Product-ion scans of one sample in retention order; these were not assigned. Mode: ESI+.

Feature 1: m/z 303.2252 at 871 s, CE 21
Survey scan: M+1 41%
+++, >30%: m/z 102.1277
++, 5-30%: m/z 88.1123,76.0213,268.2695

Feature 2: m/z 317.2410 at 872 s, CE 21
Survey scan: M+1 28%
+++, >30%: m/z 102.1276
++, 5-30%: m/z 67.9858,56.9209,58.9515,313.0181,61.9875,111.1439

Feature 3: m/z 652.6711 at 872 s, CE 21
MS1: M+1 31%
+++, >30%: m/z 88.1121
++, 5-30%: m/z 652.6751,568.7648,94.9296,568.4120
+, <5%: m/z 636.6721,650.0172,396.2606,106.9573

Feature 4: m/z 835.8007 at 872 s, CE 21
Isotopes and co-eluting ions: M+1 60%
+++, >30%: m/z 172.1696,370.3558,369.3519,357.0670,477.7466,644.9001,511.3997,688.8888,383.4333,310.2642

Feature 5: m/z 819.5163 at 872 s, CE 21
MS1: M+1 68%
+++, >30%: m/z 156.1749,677.0964,414.0885,783.9039,720.7148,129.9862,702.8576,402.4604,145.9274

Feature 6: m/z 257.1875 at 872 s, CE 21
+++, >30%: m/z 257.1875
+, <5%: m/z 195.0125,196.0054,151.1117,105.9132

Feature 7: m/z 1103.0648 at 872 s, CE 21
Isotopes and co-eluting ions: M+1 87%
+++, >30%: m/z 1103.0692
++, 5-30%: m/z 378.4000,795.7236,189.1859,846.2369,242.1195,872.9451,139.8373,232.8455,275.8686

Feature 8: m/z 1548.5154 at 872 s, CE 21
+++, >30%: m/z 203.0850
++, 5-30%: m/z 369.3515,530.5372,1477.0867,385.2805,890.3253,704.4277,167.9056,170.2988,446.1710,216.5309,296.6526,194.3518

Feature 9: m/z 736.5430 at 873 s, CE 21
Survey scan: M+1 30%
+++, >30%: m/z 736.5421
++, 5-30%: m/z 607.3897,663.4527,551.3275
+, <5%: m/z 495.2645,261.8745,318.0219,90.8680,290.0748,89.1159,435.4050

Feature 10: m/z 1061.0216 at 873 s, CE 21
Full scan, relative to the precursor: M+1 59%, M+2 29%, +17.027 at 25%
+++, >30%: m/z 1061.0229,203.0850
++, 5-30%: m/z 425.3970,635.1710,668.2711,700.5043,274.7661

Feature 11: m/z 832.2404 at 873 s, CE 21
+++, >30%: m/z 832.2382,355.0697
++, 5-30%: m/z 299.0625,149.0451,415.0353,170.1539,281.0505,359.0290,429.0891,96.9198,105.1275,541.4309,239.0951,637.0872,451.5047,538.2565,221.0842

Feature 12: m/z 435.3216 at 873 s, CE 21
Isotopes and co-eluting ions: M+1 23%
+++, >30%: m/z 435.3264
++, 5-30%: m/z 357.9952,361.0758,181.0390,96.0472

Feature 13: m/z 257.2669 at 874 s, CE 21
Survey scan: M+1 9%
+++, >30%: m/z 257.2668
+, <5%: m/z 195.0133,94.8755,101.9945,196.0054,125.1072,125.8888

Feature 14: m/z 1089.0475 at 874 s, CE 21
+++, >30%: m/z 1089.0446
++, 5-30%: m/z 513.6094,1058.4430,1022.6151,220.0261,237.1114,283.0536

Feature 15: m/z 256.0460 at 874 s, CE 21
+++, >30%: m/z 256.0460,194.0093
++, 5-30%: m/z 125.1073,88.0757

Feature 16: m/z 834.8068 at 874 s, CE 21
+++, >30%: m/z 369.3521,203.0849,172.1697
++, 5-30%: m/z 355.0696,357.0684,356.0702,299.0616,747.4873,281.1921,216.9649,607.2583,246.3079,288.2438,610.1418

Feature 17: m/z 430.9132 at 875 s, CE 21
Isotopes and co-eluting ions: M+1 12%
+++, >30%: m/z 158.9640
++, 5-30%: m/z 430.9154,60.0808,64.9774
+, <5%: m/z 379.6576,396.2037

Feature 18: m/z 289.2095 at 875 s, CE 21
+++, >30%: m/z 88.1121
++, 5-30%: m/z 53.4650,213.8839,169.5840,84.1476,69.5519,70.5867,100.7553,197.7304,102.1066,57.5927,186.3955,50.4634,179.5942,59.4077,85.6744

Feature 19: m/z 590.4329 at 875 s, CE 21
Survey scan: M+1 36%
+++, >30%: m/z 102.1278
++, 5-30%: m/z 590.4301,230.9070,465.4866,220.7540,296.1713,67.0835

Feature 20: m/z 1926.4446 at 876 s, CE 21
+++, >30%: m/z 1195.2860,563.1859,1091.2526,532.1592,1584.3909,480.8141,364.3904,595.5688,544.5302

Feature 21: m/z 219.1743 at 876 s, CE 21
+++, >30%: m/z 219.1743
+, <5%: m/z 177.0919,56.9925,87.0977,104.1081

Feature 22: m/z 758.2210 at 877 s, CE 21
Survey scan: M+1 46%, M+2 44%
+++, >30%: m/z 758.2213
++, 5-30%: m/z 299.0618,281.0507,355.0693,359.0283,429.0891,415.0363,503.1071,341.0180,239.0954,149.0450,184.0735
+, <5%: m/z 221.0847,598.2470,107.1144,292.9054,172.9804,158.9184

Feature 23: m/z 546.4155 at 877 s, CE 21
+++, >30%: m/z 156.1382,274.8813,393.1499,154.1423,223.1247,276.8673,227.8769

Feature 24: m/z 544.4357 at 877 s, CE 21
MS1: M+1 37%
+++, >30%: m/z 227.0837,158.9635,167.9931,182.8693,415.2688,125.9730,307.2388,303.7689,272.9702,120.9655

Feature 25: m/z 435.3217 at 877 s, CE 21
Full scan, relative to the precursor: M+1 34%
+++, >30%: m/z 108.0503,190.0872,309.8936,305.7951,93.9057,69.9563,97.9233

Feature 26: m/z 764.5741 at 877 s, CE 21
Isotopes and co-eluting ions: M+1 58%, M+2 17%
+++, >30%: m/z 102.1276,764.5736
+, <5%: m/z 103.1311,663.4524

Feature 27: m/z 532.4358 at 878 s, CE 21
+++, >30%: m/z 142.1225,407.7174,527.2854
++, 5-30%: m/z 119.9956,156.9853,334.4129,126.0408,148.0554

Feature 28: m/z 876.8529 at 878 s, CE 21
+++, >30%: m/z 214.2168,603.5339,577.5196,260.8773,102.8787,645.1675,552.8856,254.2312,645.0703,144.1569
++, 5-30%: m/z 320.8039

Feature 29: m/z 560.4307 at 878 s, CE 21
+++, >30%: m/z 158.9639,170.1540,303.3210,114.9283,339.1564,310.7766,307.1659,308.0539,313.8211,127.8328,255.7861,173.1730

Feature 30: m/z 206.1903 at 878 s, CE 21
+++, >30%: m/z 206.1902
++, 5-30%: m/z 125.1071
+, <5%: m/z 138.9276,67.9488,99.0055

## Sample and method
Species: Homo sapiens; human cytomegalovirus
MS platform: Thermo Orbitrap Exploris 240
Run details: time: 72 hours post infection; treatment: HCMV infection with vehicle (water); material: cultured primary fibroblast cells; method: positive mode, reversed phase C18; strain: primary human foreskin fibroblasts (HFF); sample source: Primary human fibroblast cells (HFF)
Title: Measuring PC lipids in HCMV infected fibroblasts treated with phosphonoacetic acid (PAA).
